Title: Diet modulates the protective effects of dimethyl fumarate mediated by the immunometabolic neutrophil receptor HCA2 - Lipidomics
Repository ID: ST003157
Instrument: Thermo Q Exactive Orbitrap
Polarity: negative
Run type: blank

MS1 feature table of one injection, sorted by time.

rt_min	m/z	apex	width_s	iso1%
13.35	572.435	1.7e4	14	40
13.71	649.371	1.2e4	21	-
13.73	498.787	2.4e4	8	-
13.73	512.803	2.0e4	9	-
13.73	658.397	1.6e4	11	-
13.73	704.431	1.5e4	14	-
13.73	352.855	1.4e4	8	-
13.73	638.339	1.1e4	23	-
13.73	366.871	1.1e4	15	-
13.73	472.836	1.1e4	14	-
13.73	540.824	9.9e3	30	-
13.73	483.799	9.7e3	6	-
13.91	609.561	1.1e4	17	41
13.93	676.399	2.4e4	9	-
13.93	648.368	2.3e4	9	-
13.93	512.802	1.9e4	9	-
13.93	498.787	1.8e4	9	-
14.09	453.433	1.8e4	141	-
14.24	718.860	2.1e4	570	23
14.24	518.387	1.3e4	20	-
14.26	650.871	2.4e4	627	-
14.26	695.551	1.4e4	14	54
14.39	714.460	1.0e4	26	-
14.41	1338.324	1.1e4	9	-
14.46	1321.335	1.7e4	10	126
14.46	1340.324	1.4e4	9	64
14.49	1313.302	1.2e4	7	77
14.49	1339.323	9.9e3	13	-
14.51	596.899	2.0e4	483	-
14.51	732.875	1.7e4	332	-
14.56	786.850	1.5e4	136	-
14.62	514.895	2.6e4	610	-
14.62	942.787	9.5e3	51	-
14.65	934.795	1.0e4	87	-
14.67	912.798	1.0e4	63	-
14.69	1002.786	1.1e4	24	-
14.69	1006.784	1.1e4	21	-
14.77	889.718	1.2e4	10	50
14.79	512.802	2.6e4	9	-
14.79	498.786	2.5e4	18	-
14.79	352.855	1.2e4	10	-
14.82	446.908	1.0e4	492	-
14.99	844.809	1.4e4	100	-
14.99	970.830	1.2e4	75	-
14.99	820.812	1.1e4	22	-
15.06	760.846	1.4e4	481	-
15.06	752.823	1.1e4	76	-
15.06	868.851	9.9e3	87	-
15.09	994.801	1.0e4	38	-
15.11	798.816	9.6e3	201	-
15.18	737.598	1.1e4	23	-
15.31	535.437	1.2e4	106	-
15.33	511.475	9.7e3	134	-
15.41	1395.352	2.1e4	6	95
15.41	1413.344	1.3e4	7	122
15.55	854.837	1.0e4	30	-
15.72	800.864	1.2e4	334	-
15.79	910.779	1.1e4	18	-
15.83	792.790	1.1e4	58	-
15.83	861.856	9.8e3	101	-
15.88	1582.958	1.7e4	41	-
15.88	1782.945	1.5e4	75	-
15.88	637.593	1.4e4	12	-
15.88	1482.964	9.9e3	10	-
15.91	776.820	1.7e4	151	-
15.91	540.824	9.9e3	48	-
15.98	549.452	1.5e4	93	-
16.05	482.468	1.6e4	84	-
16.13	498.786	1.5e4	67	-
16.13	858.825	1.3e4	234	-
16.15	1470.372	2.4e4	7	101
16.15	1487.362	1.5e4	6	83
16.15	1469.373	1.4e4	7	-
16.15	738.822	1.1e4	303	-
16.15	659.399	1.0e4	44	-
16.20	539.507	1.0e4	172	-
16.27	1156.932	1.0e4	42	-
16.27	694.402	9.7e3	55	-
16.27	472.835	9.6e3	38	-
16.35	952.812	1.5e4	94	-
16.40	512.802	1.2e4	12	-
16.42	816.834	2.2e4	166	-
16.42	1006.785	1.1e4	68	-
16.52	593.163	1.0e4	256	-
16.54	1155.934	1.3e4	48	-
16.54	1020.802	1.0e4	13	-
16.59	752.824	1.1e4	85	-
16.61	591.451	1.3e4	72	-
16.63	496.484	1.5e4	120	-
16.63	1027.835	9.7e3	14	-
16.68	884.823	1.5e4	112	-
16.68	826.682	1.3e4	7	-
16.70	668.845	1.0e4	558	-
16.73	726.563	2.0e4	10	51
16.73	790.836	1.7e4	102	-
16.73	1543.389	1.6e4	7	137
16.73	1190.760	1.2e4	30	-
16.73	1044.758	9.6e3	108	-
16.75	1561.382	1.3e4	6	120
16.75	888.802	1.2e4	189	-
16.80	512.802	1.2e4	13	-
16.89	708.654	1.4e4	10	-
16.92	682.639	1.6e4	12	-
16.92	745.853	9.7e3	55	-
16.94	563.468	1.6e4	68	-
16.97	926.814	9.7e3	59	-
17.04	512.802	1.2e4	20	-
17.04	783.838	1.1e4	18	-
17.04	667.373	1.0e4	29	-
17.07	1003.789	1.0e4	36	-
17.09	794.866	1.2e4	75	-
17.09	1190.760	1.1e4	37	-
17.09	1782.944	1.0e4	6	-
17.14	770.852	9.9e3	46	-
17.16	623.087	1.2e4	68	-
17.16	733.835	1.1e4	244	-
17.21	521.496	1.1e4	141	-
17.21	679.854	1.0e4	121	-
17.24	1618.406	1.5e4	8	155
17.26	1635.396	9.8e3	7	122
17.28	994.803	1.0e4	18	-
17.35	571.533	1.5e4	86	-
17.35	934.827	1.1e4	8	-
17.37	715.849	1.2e4	67	-
17.40	640.336	2.1e4	14	-
17.40	659.399	2.1e4	7	-
17.40	1080.866	1.4e4	53	-
17.40	679.399	1.3e4	23	-
17.40	722.433	1.3e4	18	-
17.40	696.399	1.2e4	41	-
17.40	760.493	1.2e4	57	-
17.40	1185.965	1.0e4	24	-
17.42	760.845	1.1e4	34	-
17.42	1194.999	1.0e4	17	-
17.45	706.429	1.5e4	72	-
17.45	1071.779	1.2e4	24	-
17.45	666.643	1.1e4	12	-
17.45	1006.783	9.6e3	20	-
17.50	1782.947	1.3e4	23	-
17.50	1682.945	1.2e4	19	-
17.50	990.786	1.2e4	33	-
17.52	498.786	1.4e4	56	-
17.52	512.802	1.4e4	20	-
17.54	1038.814	1.3e4	89	-
17.57	577.483	2.0e4	80	-
17.57	838.840	1.4e4	43	-
17.61	758.870	9.6e3	28	-
17.64	870.808	1.6e4	172	-
17.64	1695.425	1.3e4	7	-
17.64	503.883	1.0e4	25	-
17.66	1692.424	1.7e4	6	112
17.66	851.830	1.0e4	20	-
17.66	668.845	1.0e4	19	-
17.69	600.857	9.7e3	20	-
17.69	1268.775	9.6e3	20	-
17.74	1239.024	9.5e3	10	-
17.76	802.819	2.3e4	323	-
17.76	524.515	1.7e4	69	-
17.76	926.813	1.1e4	26	-
17.78	938.797	1.4e4	175	-
17.78	1101.868	1.1e4	52	-
17.78	655.628	9.9e3	12	-
17.78	866.803	9.8e3	21	-
17.81	1058.778	1.2e4	16	-
17.81	774.859	1.1e4	51	-
17.81	646.388	9.6e3	16	-
17.83	997.831	1.3e4	15	-
17.85	716.259	2.1e4	10	-
17.85	786.819	1.0e4	17	-
17.85	752.823	1.0e4	11	-
17.85	801.822	1.0e4	28	-
17.85	715.119	9.8e3	60	-
17.85	1012.805	9.5e3	17	-
17.85	595.569	9.5e3	76	-
17.88	726.288	2.5e4	8	-
17.88	626.362	2.4e4	11	-
17.92	952.811	1.2e4	68	-
17.92	604.920	1.0e4	44	-
17.95	840.836	1.0e4	14	-
17.95	556.883	9.8e3	39	-
17.99	1770.442	1.6e4	6	-
17.99	1258.743	1.2e4	25	-
17.99	1268.774	1.1e4	20	-
18.02	1767.442	2.3e4	9	96
18.04	672.862	1.9e4	233	-
18.04	1106.801	1.3e4	39	-
18.04	1055.795	1.1e4	17	-
18.04	1071.838	1.1e4	46	-
18.04	1017.803	1.1e4	14	-
18.07	759.062	1.3e4	100	-
18.07	1028.787	1.2e4	104	-
18.07	978.766	9.5e3	32	-
18.09	756.676	1.2e4	10	-
18.09	512.801	9.5e3	9	-
18.11	710.669	2.1e4	16	46
18.11	1129.901	1.4e4	75	-
18.11	1071.776	1.1e4	16	-
18.11	858.823	1.1e4	50	-
18.13	770.850	1.2e4	39	-
18.16	549.527	1.3e4	152	-
18.21	1138.932	1.7e4	64	-
18.21	715.462	1.7e4	60	-
18.21	1211.997	1.5e4	74	-
18.21	1070.840	1.4e4	14	-
18.21	684.835	1.0e4	42	-
18.21	1101.871	9.6e3	15	-
18.23	700.444	1.4e4	57	-
18.23	760.493	1.4e4	17	-
18.23	640.336	1.3e4	21	-
18.23	567.538	1.0e4	131	-
18.23	677.864	9.6e3	50	-
18.25	616.847	9.7e3	33	-
18.27	706.428	1.8e4	21	-
18.27	733.464	1.5e4	20	73
18.27	934.826	1.4e4	45	-
18.27	1110.899	1.4e4	79	-
18.27	1250.054	1.0e4	25	-
18.27	956.790	9.5e3	15	-
18.30	1052.832	1.3e4	38	-
18.30	1014.827	1.2e4	29	-
18.30	496.950	1.0e4	7	-
18.32	591.499	1.7e4	122	-
18.32	786.847	1.3e4	29	-
18.32	987.070	1.1e4	10	-
18.34	1841.465	2.3e4	10	74
18.37	919.818	1.2e4	29	-
18.37	1840.468	1.1e4	7	-
18.39	838.840	1.5e4	66	-
18.41	752.823	9.7e3	17	-
18.41	720.831	9.6e3	13	-
18.43	944.821	1.3e4	121	-
18.43	1149.791	1.0e4	11	-
18.43	430.155	9.8e3	10	-
18.46	842.790	1.3e4	82	-
18.46	646.942	1.0e4	22	-
18.46	787.849	9.9e3	13	-
18.46	636.875	9.6e3	11	-
18.48	800.862	1.3e4	60	-
18.48	1080.797	1.1e4	8	-
18.48	1042.805	1.1e4	40	-
18.48	1095.820	1.1e4	11	-
18.48	760.845	1.1e4	24	-
18.48	850.905	1.0e4	19	-
18.48	1001.818	9.7e3	10	-
18.51	619.482	2.5e4	100	49
18.51	740.681	1.4e4	12	-
18.51	611.864	1.1e4	10	-
18.51	822.862	1.1e4	18	-
18.51	963.025	1.0e4	31	-
18.51	1138.788	9.8e3	11	-
18.53	786.846	1.1e4	8	-
18.53	770.094	1.1e4	46	-
18.53	401.926	9.5e3	17	-
18.55	694.674	1.6e4	15	-
18.55	634.119	1.4e4	63	-
18.55	724.685	1.3e4	14	-
18.55	894.846	1.2e4	13	-
18.55	765.876	9.7e3	14	-
18.57	1020.799	1.2e4	8	-
18.57	1282.790	1.2e4	33	-
18.60	798.814	1.3e4	14	-
18.60	835.856	1.3e4	13	-
18.60	978.766	1.2e4	12	-
18.60	566.904	1.1e4	209	-
18.62	700.444	1.6e4	18	-
18.62	1914.480	1.5e4	10	109
18.62	719.861	1.2e4	50	-
18.62	770.522	1.1e4	14	-
18.62	862.849	1.1e4	21	-
18.64	690.882	1.1e4	13	-
18.64	1272.760	1.1e4	18	-
18.67	596.395	2.5e4	87	-
18.67	854.807	1.5e4	14	-
18.67	703.576	1.1e4	11	-
18.69	1106.797	1.3e4	14	-
18.69	556.882	1.0e4	21	-
18.72	552.546	1.9e4	103	-
18.72	1682.954	1.5e4	13	-
18.72	699.881	1.4e4	80	-
18.72	768.900	1.2e4	44	-
18.72	938.795	1.1e4	14	-
18.72	647.131	1.1e4	38	-
18.72	397.227	1.1e4	10	-
18.74	1588.426	1.4e4	15	-
18.74	552.872	1.1e4	128	-
18.74	544.882	1.1e4	15	-
18.76	599.564	1.8e4	84	-
18.76	987.806	1.3e4	22	-
18.76	943.857	1.3e4	50	-
18.76	1080.866	1.2e4	14	-
18.76	720.831	1.2e4	41	-
18.76	890.850	9.7e3	54	-
18.79	952.810	1.4e4	18	-
18.79	770.852	1.3e4	29	-
18.79	692.857	1.2e4	42	-
18.79	1082.813	1.1e4	20	-
18.81	790.837	1.1e4	8	-
18.83	605.514	2.1e4	90	-
18.83	990.785	1.5e4	43	-
18.83	606.899	1.2e4	85	-
18.83	949.818	1.1e4	21	-
18.83	640.391	1.0e4	10	-
18.86	494.912	2.2e4	330	-
18.86	884.821	1.2e4	41	-
18.86	483.930	9.5e3	13	-
18.88	752.823	1.2e4	7	-
18.90	1616.460	2.1e4	8	-
18.90	577.558	1.4e4	145	-
18.90	715.119	1.4e4	47	-
18.90	498.786	1.4e4	20	-
18.90	499.437	1.3e4	8	-
18.90	1002.813	1.3e4	5	-
18.90	820.812	1.2e4	102	-
18.90	1223.026	1.2e4	11	-
18.90	663.668	1.1e4	36	-
18.90	670.837	9.6e3	8	-
18.92	512.801	1.2e4	29	-
18.92	722.846	1.2e4	14	-
18.92	850.905	1.1e4	5	-
18.92	934.824	1.0e4	18	-
18.95	1214.804	1.5e4	36	-
18.95	786.846	1.1e4	11	-
18.95	628.598	1.0e4	15	-
18.97	1065.816	1.2e4	16	-
18.97	1241.025	1.2e4	11	-
18.97	1268.058	1.2e4	16	-
18.99	740.853	2.2e4	175	-
18.99	558.889	1.9e4	187	-
18.99	1643.489	1.3e4	9	-
18.99	1139.759	1.1e4	22	-
18.99	939.791	1.1e4	8	-
19.01	738.701	2.1e4	12	-
19.01	502.851	1.4e4	148	-
19.01	555.098	1.3e4	36	-
19.01	652.843	1.1e4	18	-
19.01	483.930	1.0e4	12	-
19.04	1138.931	2.7e4	48	-
19.04	1110.900	1.8e4	44	-
19.04	1044.756	1.8e4	75	-
19.04	1587.426	1.7e4	18	-
19.04	667.373	1.7e4	16	-
19.04	690.450	1.7e4	29	-
19.04	728.475	1.5e4	22	-
19.04	640.336	1.5e4	10	-
19.04	784.706	1.2e4	5	-
19.04	1269.056	1.2e4	17	-
19.04	788.523	1.1e4	10	-
19.04	826.857	1.1e4	25	-
19.04	623.086	1.1e4	97	-
19.04	743.493	1.0e4	27	-
19.06	1164.763	1.2e4	12	-
19.06	597.859	1.1e4	177	-
19.08	1272.759	1.7e4	14	-
19.08	719.861	1.5e4	18	-
19.08	1326.734	1.3e4	19	-
19.08	1012.809	1.2e4	12	-
19.08	633.021	1.2e4	45	-
19.08	604.920	9.6e3	32	-
19.10	1080.865	1.6e4	15	-
19.10	1559.392	1.4e4	11	-
19.10	677.864	1.1e4	14	-
19.13	2064.512	1.5e4	7	-
19.13	1645.493	1.3e4	12	-
19.15	638.338	2.3e4	30	-
19.15	659.398	2.1e4	42	-
19.15	1615.456	1.7e4	18	-
19.15	1070.838	1.6e4	11	-
19.15	1166.960	1.5e4	8	-
19.15	1617.459	1.4e4	30	-
19.15	1213.996	1.3e4	14	-
19.18	733.834	1.4e4	37	-
19.18	1672.522	1.4e4	25	-
19.18	800.861	1.4e4	33	-
19.18	752.823	1.3e4	8	-
19.18	552.871	1.0e4	14	-
19.18	498.785	1.0e4	7	-
19.20	966.819	1.6e4	113	-
19.20	646.941	1.1e4	30	-
19.20	835.857	1.1e4	11	-
19.20	417.212	9.8e3	29	-
19.22	1588.427	1.5e4	23	-
19.22	597.398	1.4e4	21	-
19.22	850.905	1.1e4	22	-
19.22	1071.777	9.6e3	11	-
19.24	1052.831	1.6e4	33	-
19.24	1644.492	1.5e4	43	-
19.27	1096.774	1.5e4	32	-
19.27	648.516	1.4e4	93	-
19.27	690.883	1.2e4	19	-
19.27	736.409	1.1e4	31	-
19.29	595.569	1.4e4	38	-
19.29	844.857	1.2e4	26	-
19.29	1110.789	1.2e4	37	-
19.31	813.840	1.5e4	19	-
19.31	1336.759	1.2e4	12	-
19.31	869.087	1.0e4	23	-
19.33	619.530	1.8e4	110	45
19.33	958.840	1.7e4	17	-
19.33	724.685	1.6e4	8	-
19.33	963.025	1.5e4	28	-
